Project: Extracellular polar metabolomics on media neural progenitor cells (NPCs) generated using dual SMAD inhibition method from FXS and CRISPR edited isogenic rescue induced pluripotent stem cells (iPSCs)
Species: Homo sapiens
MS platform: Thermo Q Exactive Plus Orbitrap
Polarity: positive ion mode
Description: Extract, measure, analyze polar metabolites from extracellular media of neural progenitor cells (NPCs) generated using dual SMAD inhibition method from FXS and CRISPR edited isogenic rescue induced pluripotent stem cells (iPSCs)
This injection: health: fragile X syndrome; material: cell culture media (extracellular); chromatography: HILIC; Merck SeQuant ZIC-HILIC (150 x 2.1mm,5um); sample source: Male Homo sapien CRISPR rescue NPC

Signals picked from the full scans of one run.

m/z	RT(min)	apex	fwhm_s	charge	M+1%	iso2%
300.201	1.16	5.0e4	16	-	-	-
233.078	1.16	4.9e4	13	-	-	-
178.133	1.18	9.3e4	56	-	-	-
213.232	1.18	6.3e4	29	-	-	-
233.092	1.18	5.5e4	52	-	-	-
223.165	1.18	5.3e4	10	-	-	-
215.081	1.18	4.3e4	12	-	-	-
91.055	1.20	3.2e5	30	-	-	-
149.082	1.20	1.3e5	107	-	-	-
497.235	1.20	7.7e4	78	-	-	-
409.183	1.20	6.4e4	101	-	-	-
207.087	1.20	5.9e4	59	-	-	-
150.074	1.20	5.8e4	72	-	-	-
203.139	1.20	5.8e4	10	-	-	-
150.091	1.20	5.6e4	55	-	-	-
128.107	1.20	5.1e4	38	-	-	-
165.077	1.20	4.8e4	36	-	-	-
193.154	1.20	4.2e4	13	-	-	-
251.102	1.20	4.2e4	14	-	-	-
241.101	1.20	4.1e4	13	-	-	-
97.029	1.23	6.2e4	20	-	-	-
225.087	1.23	6.1e4	43	-	-	-
218.092	1.23	6.0e4	22	-	-	-
192.088	1.23	5.6e4	40	-	-	-
277.095	1.23	5.4e4	20	-	-	-
222.149	1.23	5.0e4	35	-	-	-
85.040	1.23	4.8e4	23	-	-	-
146.117	1.25	5.9e4	72	-	-	-
239.248	1.25	5.5e4	39	-	-	-
113.090	1.25	5.5e4	46	-	-	-
207.157	1.25	5.3e4	19	-	-	-
215.139	1.25	4.1e4	39	-	-	-
205.108	1.25	4.1e4	19	-	-	-
130.106	1.25	3.8e4	16	-	-	-
140.070	1.28	1.3e5	9	-	-	-
136.067	1.28	7.4e4	12	-	-	-
230.150	1.28	5.6e4	39	-	-	-
240.113	1.28	5.3e4	25	-	-	-
365.105	1.30	7.2e4	16	-	-	-
221.017	1.30	6.0e4	43	-	-	-
